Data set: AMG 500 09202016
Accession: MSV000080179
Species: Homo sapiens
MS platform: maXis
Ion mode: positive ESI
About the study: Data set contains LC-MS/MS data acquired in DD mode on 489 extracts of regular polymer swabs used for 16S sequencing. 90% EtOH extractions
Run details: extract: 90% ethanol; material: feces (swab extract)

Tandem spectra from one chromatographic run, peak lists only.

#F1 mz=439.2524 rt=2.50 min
# Intense (over 25%)
89.0601 133.0845 166.0896 177.1101 188.0996
# Moderate (5 to 25%)
80.0550 87.0411 90.0644 102.0695 144.0763 155.0969 178.1140 220.1247 221.1376 283.1739 368.9124 437.2362
# Faint (up to 5%)
143.8484

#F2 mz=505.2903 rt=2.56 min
# Intense (over 25%)
89.0593 133.0853 166.0892 177.1116 188.1026
# Moderate (5 to 25%)
87.0465 90.0616 144.0771 155.1018 221.1393 283.1702 315.1580 502.2684 503.2536
# Faint (up to 5%)
139.0370 139.0516 178.1138 502.7591

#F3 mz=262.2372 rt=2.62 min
# Intense (over 25%)
262.2349
# Moderate (5 to 25%)
141.0891 142.0108 200.2009 207.0706
# Faint (up to 5%)
88.0782 151.1465 153.0523 183.0719 186.9339 216.0986

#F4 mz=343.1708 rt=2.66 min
# Intense (over 25%)
341.1565 343.1722
# Moderate (5 to 25%)
105.0724 124.0808 133.0989 159.0422 161.0446 173.0800 177.1085 179.1001 185.9578 233.0804 270.1128 281.1432 285.1294 297.1478 303.0922 341.2642

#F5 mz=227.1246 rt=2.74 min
# Intense (over 25%)
227.1253
# Moderate (5 to 25%)
127.0691 155.0540

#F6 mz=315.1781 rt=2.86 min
# Intense (over 25%)
315.1779
# Moderate (5 to 25%)
91.0501 94.0758 105.0663 123.1172 126.0562 135.0794 142.0885 145.0501 163.0181 165.0741 189.1659 203.1084 257.1395 296.2413 298.1718 313.0728 313.2025

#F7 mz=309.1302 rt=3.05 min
# Intense (over 25%)
309.1264
# Moderate (5 to 25%)
99.0433 109.1035 125.1033 148.1161 149.0217 175.0231 181.0739 187.0457 202.1049 212.1323 247.0285 249.0858 249.1107 272.8755 287.1176 305.1179
# Faint (up to 5%)
307.2241

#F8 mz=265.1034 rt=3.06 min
# Intense (over 25%)
265.1047
# Moderate (5 to 25%)
95.0875 105.0707 115.0515 115.0764 130.0097 143.0844 148.0733 160.0607 186.0085 217.0279 225.9047 226.0261 231.0515 239.0389 247.0590
# Faint (up to 5%)
149.0289 199.0079

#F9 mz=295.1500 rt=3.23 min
# Intense (over 25%)
293.1367 295.1479
# Moderate (5 to 25%)
109.0947 111.0805 143.1026 144.0863 153.1315 176.1140 184.0888 192.0866 193.1158 217.0372 235.1277 245.1496 269.1945 271.0972

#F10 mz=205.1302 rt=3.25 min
# Intense (over 25%)
178.1165 205.1273
# Moderate (5 to 25%)
91.0566 99.0447 116.9763 124.1188 161.1270 163.9449 176.9763 179.1246
# Faint (up to 5%)
126.9703

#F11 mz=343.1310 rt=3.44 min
# Intense (over 25%)
343.1334
# Moderate (5 to 25%)
77.0005 79.0551 86.0991 107.0826 147.1170 158.1056 163.0738 185.1272 207.0919 221.1470 240.2291 253.2443 285.1994 296.2670 301.1590 341.0965 341.2011

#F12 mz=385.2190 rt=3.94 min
# Intense (over 25%)
385.2179
# Faint (up to 5%)
91.0513 117.0653 123.0450 168.0216 185.1214 187.0557 195.0640 202.1024 203.1774 227.1069 231.0593 328.2148 342.2108 355.1597 360.2374 383.1875 383.2776

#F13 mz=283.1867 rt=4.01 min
# Intense (over 25%)
283.1862
# Moderate (5 to 25%)
81.0706 114.0634 121.0988 136.9316 167.1414 178.1124 208.0248 221.1114 246.9907 281.2447

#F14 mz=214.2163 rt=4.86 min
# Intense (over 25%)
214.2165
# Moderate (5 to 25%)
95.0836 97.0633 113.9625 119.9726 128.0609 159.9871 167.0838

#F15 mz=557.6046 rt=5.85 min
# Intense (over 25%)
557.6049
# Moderate (5 to 25%)
319.2735
# Faint (up to 5%)
81.1045 89.0972 166.1607 275.2239 301.2515 319.2215 320.2782 377.3799 477.4513 499.5753 500.5710 513.5653 554.5961 555.0919 555.5913

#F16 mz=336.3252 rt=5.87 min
# Intense (over 25%)
224.1755 336.3249
# Moderate (5 to 25%)
150.1234 152.1403 194.1227 195.1303 225.1796
# Faint (up to 5%)
95.1055 119.1107 136.1401 137.1284 151.1280

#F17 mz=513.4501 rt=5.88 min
# Intense (over 25%)
513.4497
# Moderate (5 to 25%)
275.1680 311.3617
# Faint (up to 5%)
89.0787 90.0842 133.1141 144.1103 177.1476 217.1483 231.1373 267.3295 276.1714 312.3642 455.4315 456.4392

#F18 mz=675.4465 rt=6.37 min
# Intense (over 25%)
171.1376 227.2000 673.4497
# Moderate (5 to 25%)
228.2028 675.4462
# Faint (up to 5%)
172.1415 199.1683 215.1641

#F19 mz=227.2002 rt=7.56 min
# Intense (over 25%)
227.2010
# Faint (up to 5%)
85.0984

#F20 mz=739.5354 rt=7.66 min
# Intense (over 25%)
739.5345
# Faint (up to 5%)
171.1376 172.1404 309.2796 310.2794 457.2798 735.5825 736.5999

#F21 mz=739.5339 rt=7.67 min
# Intense (over 25%)
739.5344
# Faint (up to 5%)
171.1384 309.2780 310.2833 311.2833 595.4152 736.6012

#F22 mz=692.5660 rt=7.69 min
# Intense (over 25%)
227.1984 692.5672
# Moderate (5 to 25%)
228.2045
# Faint (up to 5%)
113.0557 122.0957 143.1058 144.0849 165.0567 251.1786 255.2268 271.2322 283.2638 311.2924 358.2430 552.5223 689.4557 689.5039 689.9605

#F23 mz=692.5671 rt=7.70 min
# Intense (over 25%)
227.2005 692.5679
# Moderate (5 to 25%)
311.2951
# Faint (up to 5%)
143.1047 199.1631 228.1784 228.2006 234.1138 244.1774 255.2276 282.7568 283.2598 312.2998 414.3049 456.3546 552.5359 689.4635 689.9705

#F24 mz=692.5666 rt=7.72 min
# Intense (over 25%)
227.2004 692.5703
# Moderate (5 to 25%)
311.2905 414.3057 689.4819
# Faint (up to 5%)
117.0923 143.1065 161.1628 199.1682 228.1998 255.2280 279.1362 284.2627 309.2787 367.3487 369.3578 552.5352 690.4664

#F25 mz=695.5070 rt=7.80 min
# Intense (over 25%)
695.5059
# Faint (up to 5%)
171.1388 311.2914 413.2515 535.3113 552.3976 552.5309 693.4765 693.5762 693.9890

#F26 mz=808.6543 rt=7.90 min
# Intense (over 25%)
808.6526
# Moderate (5 to 25%)
171.1369 227.2009 255.2317
# Faint (up to 5%)
137.1336 170.9952 199.1678 228.2031 256.2332 283.2627 311.2986 312.2967 334.1702 350.1612 352.1763 359.2797 387.3032 805.5583

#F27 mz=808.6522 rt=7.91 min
# Intense (over 25%)
227.2001 808.6532
# Moderate (5 to 25%)
255.2316
# Faint (up to 5%)
97.1005 171.1376 199.1694 200.1740 228.2033 256.2354 270.1495 283.2644 311.2959 312.2903 334.1605 352.1758 354.0428 804.5563 805.5740

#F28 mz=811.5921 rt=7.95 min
# Intense (over 25%)
811.5914
# Moderate (5 to 25%)
808.6537 809.6569
# Faint (up to 5%)
117.0883 199.1691 200.1720 227.1997 255.2377 309.2755 310.2790 311.2885 334.1591 352.1752 353.1805 529.3383 807.6407 809.5624

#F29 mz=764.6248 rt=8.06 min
# Intense (over 25%)
764.6251
# Moderate (5 to 25%)
227.1995 255.2304
# Faint (up to 5%)
109.1019 171.1300 199.1721 228.2084 229.2002 256.2354 283.2631 309.2769 310.2775 312.3044 359.2781 566.4449 719.5539 761.5358 762.6057

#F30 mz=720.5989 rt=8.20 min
# Intense (over 25%)
720.5987
# Moderate (5 to 25%)
227.1990 255.2314
# Faint (up to 5%)
142.0773 150.0937 171.1390 175.1296 199.1692 213.0713 225.1850 228.2039 256.2371 308.1633 309.2800 395.3895 439.1988 717.4792 718.5897

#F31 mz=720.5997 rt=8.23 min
# Intense (over 25%)
199.1675 227.2023 309.2806 720.5943
# Moderate (5 to 25%)
117.0939 171.1397 173.1324 200.1743 223.1456 255.2289 283.1756 301.1757 311.3015 364.1971 393.2227 395.3827 593.9575 718.5889

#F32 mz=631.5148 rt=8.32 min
# Intense (over 25%)
227.1999 255.2314
# Moderate (5 to 25%)
228.2032 256.2364 283.2610
# Faint (up to 5%)
85.1034 199.1693 257.2358

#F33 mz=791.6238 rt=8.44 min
# Intense (over 25%)
199.1691 227.1998 283.2624 311.2942 312.2971
# Moderate (5 to 25%)
228.2038 255.2307 284.2654
# Faint (up to 5%)
85.1024 200.1738 256.2336 271.2279 285.2678 309.2781 313.2985

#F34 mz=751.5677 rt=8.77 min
# Intense (over 25%)
751.5704
# Faint (up to 5%)
152.1451 166.0661 191.1066 199.1711 227.1981 227.2618 292.1820 309.2676 311.3028 332.1717 551.3930 560.6603 570.3170 690.0808 747.5128 748.5143 749.6273

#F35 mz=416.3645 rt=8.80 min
# Intense (over 25%)
151.0748 416.3641
# Moderate (5 to 25%)
123.0782 150.0674 152.0775 177.0902 191.1047 205.1243
# Faint (up to 5%)
122.0730 135.0789 153.0809 159.0813 163.0743 164.0831 165.0913 173.0988 178.0934 192.1080

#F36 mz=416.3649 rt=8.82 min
# Intense (over 25%)
151.0756 416.3649
# Moderate (5 to 25%)
123.0800 150.0659 152.0795 177.0903 191.1063 205.1213
# Faint (up to 5%)
85.1011 107.0507 122.0730 135.0798 149.0947 161.0603 161.0964 162.0688 165.0949 173.0964

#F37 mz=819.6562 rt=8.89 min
# Intense (over 25%)
227.1999 255.2311 283.2624 311.2938
# Moderate (5 to 25%)
228.2035 256.2347 284.2671 312.2972
# Faint (up to 5%)
229.2047 257.2357 285.2710 313.3002 355.3192

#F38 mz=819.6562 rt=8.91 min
# Intense (over 25%)
227.1998 255.2305 283.2622 311.2939
# Moderate (5 to 25%)
228.2040 256.2348 284.2650 312.2974
# Faint (up to 5%)
85.1010 95.0843 117.0914 229.2109 313.2972 355.3237 399.3532

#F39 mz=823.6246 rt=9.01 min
# Intense (over 25%)
820.6854 823.6247
# Moderate (5 to 25%)
821.6867
# Faint (up to 5%)
227.2008 255.2328 256.2352 257.2397 283.2631 309.2772 310.2823 311.2901 312.2938 541.3832 819.6759 820.6098 821.5507

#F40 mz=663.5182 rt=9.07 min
# Intense (over 25%)
663.5184
# Moderate (5 to 25%)
660.4726
# Faint (up to 5%)
141.1585 182.0040 228.1996 231.2049 258.9610 280.2586 283.2647 290.2934 380.3226 383.1527 393.1983 394.2054 590.1857 608.3502 642.6271 644.6400

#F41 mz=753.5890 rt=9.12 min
# Intense (over 25%)
753.5875
# Faint (up to 5%)
255.2316 283.2655 284.2611 750.6217 751.4974 751.6202

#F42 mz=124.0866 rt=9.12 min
# Intense (over 25%)
124.0867
# Moderate (5 to 25%)
83.0614

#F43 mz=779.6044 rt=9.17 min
# Intense (over 25%)
779.6025
# Moderate (5 to 25%)
776.6682 777.6649
# Faint (up to 5%)
227.2001 228.2009 255.2309 256.2332 276.7268 279.8150 283.2647 309.2737 310.2826 311.3023 497.3340 770.4883 775.6458 777.5698 778.0283

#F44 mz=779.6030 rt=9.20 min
# Intense (over 25%)
779.6023
# Moderate (5 to 25%)
776.6613
# Faint (up to 5%)
118.0875 227.2006 255.2286 256.2337 270.3284 307.2641 309.2739 310.2828 311.2791 312.3108 497.3579 551.3889 775.6518 777.6616

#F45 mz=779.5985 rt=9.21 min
# Intense (over 25%)
779.5999
# Moderate (5 to 25%)
776.6559
# Faint (up to 5%)
227.1993 252.0442 255.2272 283.2675 309.2720 310.2832 311.2965 327.0755 400.7483 524.2922 551.4059 688.6724 692.3226 703.4147 776.7218 777.6633

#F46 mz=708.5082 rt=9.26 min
# Intense (over 25%)
327.0787 439.2054 495.2616 496.2677 607.3902 663.4518 664.4544
# Moderate (5 to 25%)
251.0421 307.1102 383.1399 384.1411 440.2043 497.2716 551.3264 552.3333 665.4374 708.5149
# Faint (up to 5%)
253.0476

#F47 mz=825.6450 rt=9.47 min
# Intense (over 25%)
825.6443
# Faint (up to 5%)
283.2621 284.2663 569.3948

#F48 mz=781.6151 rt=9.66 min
# Intense (over 25%)
781.6173
# Faint (up to 5%)
283.2628

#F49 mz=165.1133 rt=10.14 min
# Intense (over 25%)
107.0590 124.0877 148.0871 165.1112
# Moderate (5 to 25%)
84.9609 125.9853 146.9835
# Faint (up to 5%)
125.0819 147.0538 149.0752 150.1923

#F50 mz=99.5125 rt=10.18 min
# Intense (over 25%)
88.0035 97.0096
# Moderate (5 to 25%)
87.0050 89.9497 98.0095

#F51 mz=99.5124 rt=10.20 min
# Intense (over 25%)
97.0095
# Moderate (5 to 25%)
79.0015 79.9984 83.9962 87.0033 88.9988 90.9466 92.9476 96.0096 98.0110

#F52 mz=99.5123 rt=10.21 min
# Intense (over 25%)
88.0048 97.0102
# Moderate (5 to 25%)
74.9391 74.9589 76.9328 88.0217 98.0063
# Faint (up to 5%)
75.9477 79.9945 84.9475 87.0069 89.0001 89.9481 90.9426 96.0110

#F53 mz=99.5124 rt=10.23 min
# Intense (over 25%)
88.0040 97.0091 98.0072
# Moderate (5 to 25%)
74.9388 87.0086 92.9474
# Faint (up to 5%)
77.9987 96.0051

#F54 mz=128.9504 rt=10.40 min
# Intense (over 25%)
114.9690 128.9486
# Moderate (5 to 25%)
97.0061 106.9905 118.9429 123.0106

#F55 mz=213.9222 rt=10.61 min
# Intense (over 25%)
84.9598 167.9304 169.9300 204.9459 213.9238
# Moderate (5 to 25%)
85.9640 102.9723 125.9858 148.9695 159.9713 162.0067 166.9008 170.9266 176.9393 185.9304 191.0245 195.9106 201.9224

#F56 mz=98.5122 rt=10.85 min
# Intense (over 25%)
87.0051 96.0105
# Moderate (5 to 25%)
74.9547 86.0051
# Faint (up to 5%)
95.0108

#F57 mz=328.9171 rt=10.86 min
# Intense (over 25%)
208.8815 226.8945 263.9049 280.8911 281.9135 282.8829 283.8800
# Moderate (5 to 25%)
171.8731 195.8960 201.8675 206.8881 227.8842 241.8590 246.8618 254.8895 264.8670 264.9032 265.8968

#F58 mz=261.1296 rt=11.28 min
# Intense (over 25%)
220.9308 255.0910

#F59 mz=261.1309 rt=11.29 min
# Intense (over 25%)
261.1280
# Moderate (5 to 25%)
101.0584 110.0692 131.9727 133.1009 169.9825 173.9469 212.9189 237.9488

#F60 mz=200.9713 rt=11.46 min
# Intense (over 25%)
200.9691
# Moderate (5 to 25%)
114.9476 128.1403 132.9566 137.9626 142.9538 156.9801 157.9779 158.9644 174.9789 177.9659 184.0742 184.1688 188.9271 194.0022 198.8911

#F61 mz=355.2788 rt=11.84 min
# Intense (over 25%)
355.2806
# Moderate (5 to 25%)
91.0558 95.0158 154.1312 177.1596 217.0610 310.1798 326.0877 338.2674 338.3271 353.2354

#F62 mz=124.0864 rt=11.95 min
# Intense (over 25%)
124.0847
# Moderate (5 to 25%)
84.0453

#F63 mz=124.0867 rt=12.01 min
# Intense (over 25%)
124.0867
# Moderate (5 to 25%)
123.0907

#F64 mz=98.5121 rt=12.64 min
# Intense (over 25%)
87.0038 96.0090 97.0106
# Moderate (5 to 25%)
74.9518 88.0091 89.0108 95.0116

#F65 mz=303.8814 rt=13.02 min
# Intense (over 25%)
180.8872 226.8915 251.8858 253.8850 263.9056 276.8942 280.8675
# Moderate (5 to 25%)
167.9006 196.8854 197.8869 198.8977 200.8681 213.0429 213.8819 223.8708 252.8769 281.8801 281.9172
